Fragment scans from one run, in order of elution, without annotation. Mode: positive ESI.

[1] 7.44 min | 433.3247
mz	int
104.0775	37
124.1291	41
139.0136	48
145.0792	53
167.0569	38
209.1369	43
235.1521	38
245.0238	35
250.1948	42
261.1875	39
263.1696	35
265.1170	39
275.1500	47
288.8905	39
293.1962	41
319.2296	47
329.2216	38
334.8760	36
343.2084	40
348.3214	37
360.2838	37
371.1125	43
371.3273	41
374.2904	41
396.2804	47
431.2487	37
431.3264	58
433.3279	100

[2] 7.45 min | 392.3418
mz	int
125.0222	20
143.1175	20
161.1467	25
171.1360	19
173.1495	21
178.1295	24
185.1307	19
194.0649	21
194.1017	21
218.1714	23
223.1104	18
229.0902	23
230.1609	21
251.2001	19
262.1953	100
263.1991	29
277.1942	20
291.2160	21
309.2236	20
327.2058	21
327.9371	20
329.1927	19
332.2840	19
333.2389	25
365.1321	22
390.2638	19
390.3238	34
390.3592	20

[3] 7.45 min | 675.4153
mz	int
101.0679	10
152.8573	9
189.1688	8
199.8358	8
259.2161	8
263.1825	10
271.3367	8
291.1345	8
301.1600	11
307.2701	11
321.1882	9
323.2072	8
325.1927	8
333.1299	9
344.3505	9
349.2033	100
350.2050	44
351.2734	13
357.9000	9
360.1780	8
373.2629	9
377.1106	9
463.3649	8
500.1522	9
501.9611	8
576.9760	8
621.7655	8
672.9196	10

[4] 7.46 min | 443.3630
mz	int
95.0957	22
104.0349	22
115.0988	29
123.0912	28
123.1288	27
148.0842	21
153.1011	26
191.0515	20
193.0956	21
200.9713	20
203.1982	24
205.1122	21
208.1450	22
231.2251	21
240.1443	20
261.1971	21
292.2121	20
327.2418	23
329.2974	23
330.1649	21
346.8704	21
355.2831	25
381.2695	26
383.1451	22
399.0629	20
441.2567	24
441.3361	34
443.3679	100

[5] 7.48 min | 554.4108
mz	int
113.9698	25
127.0467	22
163.1160	22
186.1428	30
215.1378	20
251.1528	24
253.1599	21
262.1985	24
286.3217	20
290.2318	20
347.2263	20
349.3028	22
423.3422	21
436.9856	21
454.6995	26
466.8462	21
480.7534	20
508.2418	25
509.2474	23
520.8656	26
529.2576	27
532.8583	22
536.3192	20
551.3974	27
551.9004	23
552.3204	31
552.4289	24
554.4164	100

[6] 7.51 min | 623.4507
mz	int
117.1019	30
141.0250	22
158.9685	23
165.9294	21
185.1226	23
251.1528	29
279.0963	24
295.2310	22
302.2214	22
304.2456	23
321.2599	20
323.2787	25
333.1626	25
341.1740	20
347.3005	20
348.9717	21
357.1849	23
398.2045	25
403.2728	21
410.8950	23
451.7248	23
461.7895	22
508.6053	25
531.5084	25
537.7537	21
605.2891	24
621.4689	48
623.4572	100

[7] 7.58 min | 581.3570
mz	int
107.0963	32
121.1205	38
126.0368	37
138.0297	47
172.1400	39
181.1684	29
209.0994	32
212.1267	40
219.0824	29
251.1055	35
264.2912	37
268.1885	29
279.1761	35
283.1411	32
301.1548	44
302.2422	34
305.1906	34
322.7815	34
336.3090	29
394.3531	37
407.2133	35
471.2259	33
491.9819	42
492.1850	35
569.2661	48
578.4838	32
579.3151	42
581.3563	100

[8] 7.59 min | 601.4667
mz	int
117.0782	46
125.1068	44
131.1102	44
135.1290	44
161.1442	44
189.0676	65
205.1720	42
207.0781	46
207.1096	55
223.1550	46
227.1871	46
249.1223	44
277.1938	100
277.2152	45
279.2418	46
305.2219	58
331.2688	43
346.2701	47
359.2870	75
374.3282	56
375.3385	46
401.1571	50
441.3612	43
489.3145	45
506.1931	49
540.3045	47
564.4323	43
598.9301	44

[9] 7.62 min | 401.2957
mz	int
57.9712	92
107.0901	53
109.1113	63
130.0935	49
142.0788	54
142.1358	51
153.0986	65
155.0975	59
163.0829	57
185.1226	53
186.1450	51
188.8514	66
197.0906	61
197.1800	51
229.1173	52
237.1555	61
288.3393	58
289.1646	48
294.9677	57
296.3127	53
307.1340	49
330.9216	57
343.2256	52
344.2322	53
353.2870	53
359.1625	52
399.2338	55
399.3444	100

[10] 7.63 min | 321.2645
mz	int
95.0957	94
96.0550	90
105.0790	78
109.0600	82
117.0782	100
123.0890	66
123.1221	64
124.1291	80
124.9732	96
126.0950	86
147.1241	80
150.0989	48
173.1442	76
177.1428	58
181.1067	92
189.1688	60
196.0887	100
205.1036	80
210.1484	46
210.8819	80
220.1797	66
234.0758	66
254.1838	54
261.2775	98
263.1857	48
268.9322	92
279.1761	54
319.1620	58

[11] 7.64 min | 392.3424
mz	int
109.1057	13
136.0840	12
138.0601	12
149.0330	30
173.0604	15
174.1571	16
175.0325	13
203.0875	13
204.1469	12
223.1015	16
233.1297	16
235.0208	12
244.9615	14
262.1964	20
263.2025	16
266.0641	13
266.7366	12
274.1076	14
276.2128	100
281.9868	15
285.1977	13
290.2284	17
291.2431	13
331.0587	13
341.2621	14
345.3077	13
374.2133	14
390.2570	12

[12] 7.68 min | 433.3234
mz	int
106.9974	27
110.9786	23
155.1198	25
167.1573	23
177.1057	20
188.1218	30
193.1315	20
199.1385	24
221.1702	19
249.2040	20
263.0404	27
273.1561	26
281.0950	27
305.1663	20
313.8892	20
338.1951	28
345.2929	24
346.2478	22
349.2209	27
349.2693	23
355.3289	24
361.2856	24
375.3076	22
392.2491	20
431.3077	43
431.3441	47
431.3705	20
433.3280	100

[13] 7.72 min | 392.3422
mz	int
137.0842	42
137.1402	37
150.0965	41
151.0980	41
159.1342	44
179.1326	44
191.1588	46
203.1187	43
215.2195	44
233.1601	41
262.1965	92
263.1501	57
263.1987	38
267.1041	40
276.2127	100
276.2968	47
278.1560	46
289.2932	39
291.1854	44
293.2098	45
303.1920	38
331.2783	39
333.2928	39
333.3261	45
334.3272	43
374.2672	55
379.1581	44
390.2849	88

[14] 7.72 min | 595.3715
mz	int
91.0595	7
133.0937	13
135.0874	7
137.0609	7
138.0648	7
149.1397	7
180.0609	7
221.1288	8
233.7592	7
258.9437	9
276.2869	8
284.0695	9
300.1212	9
309.1570	9
325.1926	8
333.1732	10
347.2226	7
420.3537	7
509.4135	8
541.1885	7
551.3458	13
552.3547	9
577.3583	20
578.3655	10
593.3911	7
593.4033	7
593.4624	10
595.3685	100

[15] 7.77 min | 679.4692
mz	int
137.0633	18
184.0862	18
253.1187	18
282.9401	20
291.3043	18
299.1564	17
311.2780	20
319.1442	18
321.1814	18
331.2036	29
339.1768	20
343.2432	19
366.1864	18
374.3369	22
391.2681	18
393.1405	18
407.2315	18
409.2263	18
420.3210	20
467.3236	20
501.0651	19
531.8250	22
541.1932	18
587.2720	20
590.2906	18
621.4131	21
664.3911	18
679.4731	100

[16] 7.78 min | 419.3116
mz	int
110.1060	98
120.9979	92
123.0691	96
124.0936	83
149.0011	83
154.9984	81
172.0851	77
177.1746	81
200.9769	87
209.0908	91
263.1372	83
267.1399	81
303.2083	79
305.1837	77
309.1570	77
309.2305	96
311.2710	96
313.2230	81
314.1290	75
329.2721	98
331.2616	77
353.3020	100
359.2417	77
371.2621	85
403.2647	81
403.3886	81
404.3687	85
417.2849	98

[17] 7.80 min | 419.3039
mz	int
109.0704	33
124.0337	34
135.0874	50
154.0655	38
183.1240	37
189.1414	45
221.1317	39
226.1412	33
236.9440	34
239.1090	34
263.1727	36
272.1898	38
277.1345	49
293.1655	50
295.1694	36
299.2735	37
318.0535	40
322.1309	42
328.9326	36
342.9114	35
354.1967	40
359.2757	38
361.2969	34
395.1915	42
401.3165	34
403.3487	34
417.3193	34
419.3029	100

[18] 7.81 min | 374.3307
mz	int
107.0901	12
112.9330	12
120.0953	9
125.1045	9
132.0989	10
133.9838	11
137.0004	9
142.0693	9
152.0755	9
173.1023	9
174.1488	11
178.9062	9
209.0879	9
219.1383	9
222.9350	17
229.0419	10
249.1443	14
253.1123	11
254.0569	9
263.1114	10
283.0674	8
288.8939	8
290.9239	9
312.2198	8
343.0257	9
359.2417	10
363.4225	8
374.3281	100

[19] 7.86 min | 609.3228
mz	int
90.8962	24
141.1716	31
259.1167	24
277.1577	44
289.9503	29
295.2446	30
313.2441	26
326.1912	27
327.1661	26
327.2201	26
331.2470	30
360.1892	29
365.2994	24
370.2732	26
384.2601	29
397.2398	24
419.0773	24
452.8507	25
489.1691	25
501.3503	26
548.2869	28
550.0781	28
560.3032	26
563.3228	28
565.3311	27
607.2944	59
607.4064	26
609.3198	100

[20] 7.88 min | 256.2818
mz	int
97.1113	24
102.0948	19
107.0932	28
108.0935	23
111.1149	26
116.1126	52
121.1117	16
122.9653	19
123.0912	18
124.0116	16
124.8464	13
128.1149	29
128.9382	23
129.0263	13
130.1320	8
144.1504	20
155.0801	20
162.1134	27
171.1177	16
193.0651	16
211.1566	31
212.1208	23
214.2307	14
227.1660	18
233.0385	24
239.2598	19
252.1474	17
256.2805	100

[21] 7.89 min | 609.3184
mz	int
177.1296	19
211.1065	17
214.9334	14
215.1392	15
225.1226	16
226.9681	16
241.1261	14
251.1591	21
307.2107	20
309.2025	16
311.1059	19
325.1782	15
327.2417	14
327.2777	16
349.2204	16
351.3815	19
369.2551	14
411.2097	16
493.3160	15
515.9709	19
529.3353	15
550.3167	26
560.2549	17
565.9559	15
591.2955	20
592.3050	16
607.4260	19
609.3181	100

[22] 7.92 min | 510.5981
mz	int
115.0859	28
123.0691	29
123.0890	28
137.0660	31
155.0281	32
179.0979	27
181.1335	26
207.1124	30
219.1530	27
223.1133	27
237.2014	31
251.1433	43
261.2006	33
316.1642	30
317.2162	29
355.1901	30
370.2732	32
389.2077	29
400.2366	39
431.1673	27
435.2895	33
450.8875	27
462.2300	49
471.2214	28
492.5840	42
508.3256	32
508.5873	27
510.5966	100

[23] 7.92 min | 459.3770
mz	int
104.1161	30
121.1095	31
127.0466	35
135.0156	39
162.9584	35
191.1863	28
205.1663	33
231.1130	36
235.1433	30
239.0997	36
249.1317	39
251.2064	46
260.2682	34
277.1974	59
279.1229	44
285.1440	35
288.1196	32
294.2024	29
316.3625	31
337.1965	31
350.2259	34
373.2859	40
379.1696	30
401.2800	29
432.2798	31
457.2963	47
457.3584	47
459.3708	100

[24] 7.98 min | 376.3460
mz	int
99.0668	60
110.1101	56
121.0723	58
121.1117	50
123.0890	62
124.0537	62
135.1346	51
151.1053	55
151.1273	55
190.1721	54
195.1171	52
207.2356	52
219.0764	61
222.1619	55
231.9156	60
235.1398	58
245.0705	55
247.1501	58
257.2712	64
263.1436	50
265.1249	52
269.1704	54
275.1565	49
291.1800	54
332.1968	51
337.2257	100
374.3312	54
376.3449	74

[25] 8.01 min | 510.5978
mz	int
99.9902	11
123.0855	11
123.1243	12
128.0920	12
151.1273	10
152.1567	12
173.1206	12
204.9411	11
211.1132	11
223.1103	13
236.0991	11
240.1257	11
254.3044	19
260.9044	11
261.1295	12
261.1681	11
275.1466	11
287.3397	14
288.9426	12
305.3053	11
307.2316	12
376.3378	10
476.3076	11
478.3210	12
492.5977	12
508.3729	11
508.5795	21
510.5945	100

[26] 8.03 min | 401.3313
mz	int
111.1254	18
112.1328	15
121.1095	20
135.1244	16
136.9281	19
137.0702	16
142.9485	17
152.9927	13
159.0940	18
165.0997	14
227.1930	18
233.2664	20
241.0674	13
281.1517	16
284.0594	18
287.1642	15
291.2567	18
305.2044	19
316.2032	14
335.2366	17
337.2330	15
343.2129	17
351.7697	18
355.2951	16
361.2325	20
387.2820	16
399.2905	14
401.3293	100

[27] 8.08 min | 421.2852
mz	int
123.0470	30
124.0936	34
132.0783	45
135.1243	33
153.0681	29
158.9685	36
165.1150	41
189.1277	34
199.1610	33
216.2280	30
220.1471	44
220.9511	33
235.1519	31
235.2344	31
253.1661	41
264.2814	36
288.1567	45
291.1343	30
293.1484	36
309.1534	35
321.2419	31
361.2628	43
361.2893	31
364.3869	29
403.2246	31
418.2708	34
419.3091	96
421.2909	100

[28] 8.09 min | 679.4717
mz	int
109.1078	39
147.1217	40
167.0800	45
221.1524	35
226.9651	58
251.2600	37
279.1860	43
293.1654	40
311.1550	48
325.1761	39
335.2454	55
343.1657	34
351.2370	37
359.2077	49
374.0400	34
376.3482	63
382.2027	40
416.3516	46
445.4307	37
492.8739	38
509.8852	41
533.2211	38
569.3086	43
579.6179	42
596.4772	39
650.4838	42
676.4350	42
679.4706	100

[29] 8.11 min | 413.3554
mz	int
105.0749	24
107.0942	31
121.0701	24
123.0881	29
135.1267	24
135.1614	25
141.0982	21
153.0637	46
156.9996	26
173.1284	20
177.1746	29
184.9574	21
185.0765	30
195.1254	31
212.0483	25
252.8875	21
255.1843	24
267.1398	22
298.3548	21
306.2415	29
307.2595	29
325.1889	23
342.2298	20
357.2600	21
357.3277	20
388.2776	20
395.0845	26
413.3524	100

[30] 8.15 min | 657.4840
mz	int
109.1098	15
143.1174	16
149.0705	21
157.1367	12
175.1430	14
232.1429	13
263.1404	14
267.1404	100
268.1476	20
314.2206	19
323.2077	93
324.2184	19
328.2434	14
345.2003	14
350.3003	14
391.4334	13
412.2556	16
415.2038	27
416.2308	14
433.2162	68
434.2079	16
471.2730	29
522.7477	13
527.3347	24
528.3469	33
545.3405	14
571.4096	13
583.4770	13

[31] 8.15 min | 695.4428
mz	int
107.9735	25
149.1445	32
195.9827	27
237.1370	27
251.1496	27
260.2039	30
303.2602	25
305.0062	26
317.2339	51
335.2329	25
352.9316	29
365.2194	27
374.1846	30
376.3428	26
417.4001	26
435.2437	30
441.3192	29
497.4581	26
522.3519	25
523.3304	33
553.4677	27
564.9619	31
592.3911	29
597.3720	27
605.4211	25
611.0762	28
652.4194	26
695.4454	100

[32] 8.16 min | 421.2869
mz	int
109.0766	64
109.1098	54
125.0733	47
149.0327	42
153.0672	100
156.0806	42
158.9760	41
164.0910	50
171.1516	43
172.0798	49
177.1428	44
177.1772	47
179.1166	40
183.0727	57
233.1235	49
258.1883	46
267.1463	42
282.2340	51
291.1479	51
299.1908	47
305.2253	48
309.1674	41
309.2864	40
331.2578	43
342.2077	41
343.2161	42
419.3073	62
419.3397	46

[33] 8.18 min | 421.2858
mz	int
107.0592	26
109.1077	24
137.1098	21
149.1056	21
153.0652	100
164.9309	18
171.0772	28
173.1415	20
186.1395	18
189.0264	18
196.0775	26
198.0809	18
201.1434	23
205.0949	23
261.1970	17
265.1298	18
270.3342	18
279.1793	22
286.2542	17
296.1790	18
309.1566	20
346.0181	18
361.2968	24
361.3233	17
365.0102	20
419.2969	47
419.3419	37
421.2857	30

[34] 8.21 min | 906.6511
mz	int
226.9579	17
243.1330	14
271.9992	13
293.2608	13
351.1725	17
357.3841	11
373.1820	18
376.3493	13
377.3114	20
379.2199	12
430.9564	13
444.9267	12
507.3270	15
508.3402	14
523.3258	12
547.4388	12
553.2938	100
554.3025	19
555.3163	12
571.2811	14
591.4032	12
637.4694	13
645.3160	14
696.9484	12
726.8088	12
815.8213	12
864.6387	12
889.6979	15

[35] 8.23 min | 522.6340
mz	int
125.0733	22
131.0760	19
133.1120	18
134.9277	19
164.9360	20
178.1562	16
191.1560	16
230.1185	17
236.1511	16
248.1838	19
251.1479	16
264.2846	21
268.3155	18
277.1278	17
279.1760	16
293.1960	16
308.2406	17
313.1630	15
331.2868	16
335.2875	17
365.1433	16
412.0495	19
417.9248	25
431.8576	17
459.3459	16
499.3243	18
517.3824	16
522.6336	100

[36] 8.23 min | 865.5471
mz	int
132.9903	17
137.1028	19
211.1102	17
224.0835	19
226.9666	18
255.0063	20
273.2053	17
279.1228	17
312.1705	17
335.2402	23
349.2021	19
365.2232	22
367.2344	23
371.9372	20
390.2804	21
395.3179	19
498.8352	21
502.3400	18
512.3060	18
528.3785	24
553.2990	100
554.2990	25
556.2949	19
602.3640	19
629.4269	17
718.2804	23
763.2501	21
779.8306	17

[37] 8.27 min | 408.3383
mz	int
125.0688	28
133.1111	26
138.0764	28
149.1469	29
150.0970	58
161.1088	36
161.1441	27
164.1179	46
166.1345	25
171.0526	27
178.1351	40
181.0973	25
192.9379	25
197.0961	25
198.0893	29
206.1663	61
221.1642	26
222.1955	37
250.1944	100
250.2309	33
263.2178	29
266.1869	47
289.2321	28
293.1824	38
332.3092	25
343.2910	28
352.2177	26
352.3522	25

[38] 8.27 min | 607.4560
mz	int
109.1057	6
149.1007	8
175.1615	6
242.1223	7
244.0961	8
244.1552	6
279.1028	7
283.9789	6
286.0252	6
294.2023	7
295.1967	7
300.1831	7
308.1672	6
336.2417	9
393.2982	7
416.7375	6
467.3267	6
515.3824	7
517.4086	7
547.1362	7
547.3783	7
549.4758	6
567.3389	6
571.3715	6
605.4321	9
605.4998	11
605.9452	8
607.4561	100

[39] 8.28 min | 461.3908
mz	int
105.0708	22
128.9607	26
143.0770	24
145.1102	28
164.1190	23
167.0414	31
177.0977	30
211.0813	23
214.1170	23
233.1022	23
251.0959	26
287.1271	26
292.2493	26
307.0641	39
307.1792	27
326.2450	24
345.2299	28
348.3063	23
380.2400	24
390.2108	22
440.1867	24
440.3621	27
443.2112	23
443.3703	26
459.2958	23
459.3302	24
459.3755	61
461.3937	100

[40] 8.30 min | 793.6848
mz	int
149.1420	24
165.1227	27
178.0977	22
193.1093	22
207.1754	22
220.1825	39
221.1877	33
222.2020	23
237.1738	21
250.1951	100
251.2013	32
266.1877	90
266.9869	24
301.1530	25
305.3087	21
363.3199	26
383.2618	36
403.3474	28
409.2609	23
431.3096	22
439.1725	22
445.3970	23
497.4358	25
511.1759	21
551.8954	21
624.4929	26
652.7194	24
685.1025	24

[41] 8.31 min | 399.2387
mz	int
111.1275	42
114.1036	53
123.0470	46
123.0867	57
133.1120	42
135.0087	49
136.0143	60
137.0865	45
137.1401	82
139.0793	45
149.1445	100
150.1355	51
153.0690	49
165.1790	48
169.0810	46
176.9044	49
203.1611	47
205.1405	52
213.0117	60
240.8974	42
248.2183	48
320.2081	58
333.2823	53
338.2352	41
342.2408	45
349.2245	47
358.1823	45
373.1628	57

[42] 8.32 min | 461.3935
mz	int
109.1098	62
121.0701	50
123.0514	40
124.0960	46
175.0903	41
181.0691	45
214.0966	47
222.1391	40
255.1684	50
287.1473	62
315.3082	73
321.2561	45
326.2162	44
336.2504	44
340.2516	42
344.2431	46
347.1631	45
353.0923	40
376.2759	42
380.2866	45
402.3178	41
403.3336	49
419.2157	43
441.3481	46
443.3798	76
444.3848	50
459.3744	70
461.3867	100

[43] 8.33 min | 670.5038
mz	int
89.8818	42
166.1089	34
188.1162	38
220.9452	36
241.8220	46
243.1796	33
244.1738	38
245.1483	53
251.1929	36
255.1493	36
306.2171	40
315.2093	42
315.8386	36
317.8759	46
321.1741	34
331.2505	41
339.8882	50
349.3546	38
363.8285	49
389.7968	38
396.2841	34
414.9272	41
461.3928	37
462.2684	35
510.8789	40
595.3936	40
667.9870	39
670.5007	100

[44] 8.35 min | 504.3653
mz	int
107.0591	39
109.1369	41
139.1239	37
147.1289	46
193.1065	40
195.0726	34
204.9467	35
221.0843	36
231.1190	40
231.1575	39
233.0749	35
233.1387	45
235.1398	37
237.1317	60
247.1156	38
250.2072	36
321.2205	38
374.2902	34
388.2638	40
393.2153	57
405.2896	43
418.2981	39
443.1931	38
444.3391	62
459.3376	35
501.4310	97
502.3828	45
504.3599	100

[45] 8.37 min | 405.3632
mz	int
97.0740	24
123.0492	24
149.1080	22
150.1037	27
159.0688	31
164.1181	52
176.1190	30
191.0734	24
193.0982	22
197.0570	24
207.0808	24
220.1825	24
235.1519	23
243.2292	23
250.1914	81
266.1868	25
267.1202	22
269.2193	23
280.2312	25
297.2561	25
303.1423	33
317.2658	25
337.2658	26
367.2229	37
378.8712	28
389.2940	24
403.3083	67
403.3459	100

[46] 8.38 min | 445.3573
mz	int
105.0769	82
120.1563	76
147.0903	88
153.0640	88
155.0850	92
163.1591	70
166.0601	74
175.9658	74
177.1033	82
186.9305	84
213.0611	94
215.0559	70
235.1092	78
243.0802	84
257.1658	84
259.9343	100
296.2098	72
313.2273	76
314.2168	82
326.2306	78
331.2323	86
361.3384	76
371.2082	84
373.2627	76
375.3499	82
383.3592	76
389.2547	82
403.1966	96

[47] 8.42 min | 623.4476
mz	int
163.1642	12
195.1254	11
220.1825	15
221.1908	23
222.1895	11
235.1422	20
249.2133	11
281.1349	11
309.2024	12
344.9193	12
371.2120	11
381.3003	12
406.2278	12
425.3387	11
459.3288	11
518.3701	17
519.3627	12
531.3854	27
545.2911	32
563.3165	14
565.4062	39
605.3076	15
605.3355	22
606.3083	15
607.3215	14
620.4434	11
621.4712	16
623.4507	100

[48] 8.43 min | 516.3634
mz	int
123.1243	40
165.0715	34
190.1089	34
202.1342	92
220.1433	70
227.1570	38
245.7939	41
248.1451	57
249.1492	55
255.1843	42
261.1230	48
275.2225	37
280.7112	48
286.1734	40
349.2877	35
360.9942	43
361.2552	34
363.3199	41
365.1509	38
376.0598	36
405.2286	34
455.3913	36
456.3456	54
513.3852	42
513.4374	39
513.5276	46
514.4305	36
516.3632	100

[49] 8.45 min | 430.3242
mz	int
89.0647	36
111.0520	32
113.0705	33
145.1078	31
165.1124	38
169.0307	35
175.1272	31
184.1056	30
185.9956	39
211.9585	35
220.1234	37
261.1616	37
262.1178	34
275.1862	31
287.2215	32
295.2240	34
318.1869	100
319.1906	35
341.2546	31
341.8027	33
359.3246	33
371.1928	35
375.1956	34
375.3714	40
376.2759	37
377.2573	40
390.3393	36
430.3292	85

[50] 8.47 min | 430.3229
mz	int
130.1706	24
140.1305	26
149.0667	21
162.1006	28
178.1145	54
179.1165	22
198.1454	23
205.1263	27
233.2147	30
234.2706	21
239.1704	27
262.1281	21
263.1565	23
275.1828	25
290.2418	32
294.2057	21
301.2289	23
303.2156	21
318.1871	74
326.3241	26
331.2307	22
364.2956	21
365.1737	26
369.1593	31
371.3192	23
374.2632	24
428.3695	23
430.3215	100

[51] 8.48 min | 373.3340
mz	int
109.1057	74
111.0541	46
111.1254	57
119.0908	62
123.0867	54
136.0491	43
143.0889	78
149.1566	74
150.1550	44
156.9098	44
177.1030	49
185.0196	51
201.0305	43
220.9984	74
232.1277	71
233.0262	57
237.1646	56
239.1427	78
242.2958	53
267.0226	91
268.2959	56
289.1881	56
295.2084	59
313.2301	59
325.2248	50
331.2386	100
371.1813	63
373.3396	60

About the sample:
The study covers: Acropora, Porites
Acquired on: maXis
Transect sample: E
Method: maXis qTOF positive mode
Material: coral or algae tissue disc
Extract: 70% methanol
Setting: Malden island
Project: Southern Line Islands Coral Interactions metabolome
